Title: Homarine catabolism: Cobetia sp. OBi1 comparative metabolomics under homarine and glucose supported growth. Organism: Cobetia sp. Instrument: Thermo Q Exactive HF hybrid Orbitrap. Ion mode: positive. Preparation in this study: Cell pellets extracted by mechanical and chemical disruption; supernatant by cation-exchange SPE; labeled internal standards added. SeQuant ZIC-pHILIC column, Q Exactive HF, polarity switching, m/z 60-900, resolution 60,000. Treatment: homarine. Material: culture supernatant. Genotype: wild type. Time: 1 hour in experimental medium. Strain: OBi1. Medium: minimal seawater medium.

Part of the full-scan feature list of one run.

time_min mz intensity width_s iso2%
4.53 170.027 3.1e4 37 -
4.53 241.004 2.7e4 6 -
4.53 213.160 2.7e4 17 -
4.53 159.031 2.6e4 10 -
4.53 151.092 2.5e4 6 -
4.53 186.222 2.3e4 6 -
4.53 298.163 2.3e4 15 -
4.53 233.915 1.9e4 18 -
4.53 75.094 1.9e4 27 -
4.54 81.045 1.5e5 98 -
4.54 368.048 3.8e4 26 -
4.54 151.087 3.1e4 11 -
4.54 354.337 2.5e4 7 -
4.54 189.135 2.3e4 9 -
4.54 155.118 2.2e4 13 -
4.54 232.155 2.1e4 10 -
4.54 203.101 2.0e4 10 -
4.56 273.090 1.7e5 28 -
4.56 227.401 3.5e4 35 -
4.56 473.265 3.1e4 36 -
4.56 216.066 1.9e4 10 -
4.57 240.143 7.4e4 47 -
4.57 104.108 5.4e4 24 -
4.57 234.186 4.5e4 58 -
4.57 97.051 2.5e4 10 -
4.57 472.177 2.5e4 7 -
4.57 183.102 2.3e4 9 -
4.57 196.170 2.2e4 14 -
4.59 120.057 3.2e4 19 -
4.59 101.080 2.5e4 31 -
4.59 198.149 2.2e4 16 -
4.59 286.169 2.2e4 7 -
4.59 77.039 2.2e4 7 -
4.59 88.051 2.2e4 9 -
4.61 105.045 6.5e4 14 -
4.61 140.071 4.7e4 45 -
4.61 219.048 2.7e4 6 -
4.61 126.128 2.5e4 14 -
4.61 89.060 2.1e4 9 -
4.62 143.155 6.5e4 144 -
4.62 262.144 3.7e4 41 -
4.62 135.121 3.4e4 23 -
4.62 126.078 2.7e4 34 -
4.62 275.278 2.6e4 22 -
4.62 126.103 2.4e4 10 -
4.62 235.913 2.4e4 20 -
4.64 189.066 7.9e4 39 -
4.64 332.186 3.0e4 32 -
4.64 536.167 2.5e4 7 -
4.65 244.191 3.5e4 38 -
4.65 212.212 3.1e4 38 -
4.65 157.061 2.7e4 15 -
4.65 295.128 2.3e4 8 -
4.65 258.280 2.0e4 4 -
4.65 384.022 2.0e4 8 -
4.67 164.137 2.4e4 20 -
4.67 130.123 1.9e4 13 -
4.68 188.129 3.4e4 22 -
4.68 358.130 3.1e4 28 -
4.68 209.154 2.8e4 14 -
4.68 155.155 2.7e4 8 -
4.68 117.103 2.1e4 6 -
4.68 369.135 2.1e4 8 -
4.68 330.264 1.9e4 8 -
4.70 125.083 1.7e5 97 -
4.70 89.072 7.7e4 19 -
4.70 274.093 2.6e4 7 -
4.70 202.108 2.5e4 14 -
4.71 251.985 3.3e4 44 -
4.71 406.057 2.5e4 9 -
4.71 84.058 2.5e4 6 -
4.71 240.233 2.0e4 15 -
4.71 232.155 2.0e4 6 -
4.71 123.996 1.9e4 7 -
4.73 228.233 4.7e4 65 -
4.73 208.170 3.0e4 20 -
4.74 64.017 6.7e4 40 -
4.74 105.045 6.2e4 4 -
4.74 334.311 3.0e4 16 -
4.74 121.029 2.4e4 18 -
4.76 116.071 6.9e4 16 -
4.76 663.454 3.8e4 43 -
4.76 98.052 3.5e4 21 -
4.76 137.065 2.9e4 16 -
4.76 708.512 2.7e4 10 -
4.76 96.290 2.5e4 5 -
4.76 95.037 1.9e4 9 -
4.77 223.977 9.5e4 43 -
4.77 196.097 4.0e4 23 -
4.77 150.103 3.5e4 42 -
4.77 154.098 2.9e4 16 -
4.79 97.042 9.1e4 20 -
4.79 237.124 2.3e4 8 -
4.79 167.093 2.3e4 10 -
4.79 147.085 2.1e4 10 -
4.80 98.985 8.5e4 43 -
4.80 105.045 7.9e4 4 -
4.80 168.026 6.3e4 43 -
4.80 210.197 4.5e4 65 -
4.80 126.055 4.1e4 40 -
4.80 512.096 2.7e4 18 -
4.80 187.145 2.7e4 31 -
4.80 202.144 2.3e4 7 -
4.80 337.330 1.9e4 15 -
4.82 141.047 7.2e4 23 -
4.82 108.081 5.1e4 36 -
4.82 355.369 3.6e4 34 -
4.82 170.082 3.4e4 27 -
4.82 375.157 3.4e4 21 -
4.82 151.087 3.0e4 18 -
4.82 158.097 2.9e4 6 -
4.82 228.123 2.9e4 37 -
4.82 162.103 2.6e4 22 -
4.82 202.181 2.6e4 5 -
4.82 185.165 2.5e4 18 -
4.82 129.103 2.4e4 8 -
4.82 138.092 2.2e4 7 -
4.82 97.065 2.2e4 14 -
4.83 126.046 2.8e4 17 -
4.83 124.076 2.7e4 14 -
4.83 77.039 2.7e4 9 -
4.83 198.186 2.4e4 14 -
4.83 159.031 2.3e4 11 -
4.83 128.082 2.0e4 4 -
4.83 149.060 1.9e4 10 -
4.85 358.985 4.0e4 29 -
4.85 295.128 2.3e4 6 -
4.85 116.127 2.2e4 8 -
4.85 179.118 1.9e4 6 -
4.85 151.092 1.9e4 7 -
4.86 371.093 3.7e4 23 -
4.86 172.153 2.9e4 9 -
4.86 133.076 2.2e4 10 -
4.88 62.061 1.4e5 173 -
4.88 203.102 2.2e4 6 -
4.89 184.003 3.5e4 39 -
4.91 193.134 3.4e4 8 -
4.91 406.057 2.7e4 5 -
4.91 126.092 2.5e4 23 -
4.91 323.057 2.5e4 9 -
4.91 288.254 2.2e4 6 -
4.91 114.055 2.0e4 7 -
4.92 493.328 3.3e4 42 -
4.92 84.058 3.0e4 6 -
4.92 167.107 2.8e4 9 -
4.92 117.103 2.7e4 7 -
4.92 89.035 2.5e4 18 -
4.92 182.118 2.3e4 6 -
4.92 153.066 2.0e4 12 -
4.94 292.015 1.3e5 45 -
4.94 178.079 4.5e4 15 -
4.94 144.066 4.1e4 21 -
4.94 151.010 3.7e4 12 -
4.94 256.166 3.6e4 24 -
4.94 138.103 2.6e4 30 -
4.94 162.009 2.3e4 13 -
4.94 148.994 2.0e4 6 -
4.95 310.311 3.4e4 35 -
4.97 340.349 5.2e4 45 -
4.98 230.093 3.1e4 32 -
5.00 212.074 8.8e4 4 -
5.00 67.042 4.6e4 4 -
5.01 119.069 1.6e5 60 -
5.01 256.264 9.8e4 43 -
5.01 249.103 6.2e4 43 -
5.03 114.067 1.0e5 13 -
5.06 274.274 1.9e5 296 -
6.16 140.056 1.6e5 17 -
6.21 240.104 1.3e5 15 -
6.23 97.077 1.7e5 17 -
6.23 138.012 1.4e5 12 -
6.23 241.110 1.3e5 7 -
6.23 120.064 1.2e5 19 -
6.26 74.061 1.1e5 42 -
6.29 85.077 1.1e5 6 -
6.29 111.064 1.0e5 20 -
6.31 75.101 1.5e5 19 -
6.32 140.056 1.0e5 13 -
6.32 131.163 8.8e4 11 -
6.32 123.939 8.1e4 7 -
6.34 101.072 1.4e5 56 -
6.34 392.288 1.0e5 11 -
6.34 98.072 7.9e4 5 -
6.35 125.043 1.2e5 9 -
6.39 230.248 1.2e5 10 -
6.41 115.123 2.0e5 21 -
6.41 274.274 1.4e5 64 -
6.42 358.202 1.0e5 15 -
6.44 64.017 5.9e4 7 -
6.46 96.081 1.8e5 19 -
6.46 290.269 1.1e5 21 -
6.46 105.075 1.0e5 9 -
6.46 232.120 7.6e4 5 -
6.47 85.077 1.4e5 4 -
6.48 207.018 1.1e5 22 -
6.50 255.101 9.0e4 11 -
6.50 294.124 8.7e4 16 -
6.50 460.271 6.6e4 6 -
6.51 138.140 2.1e5 11 -
6.51 165.114 1.3e5 12 -
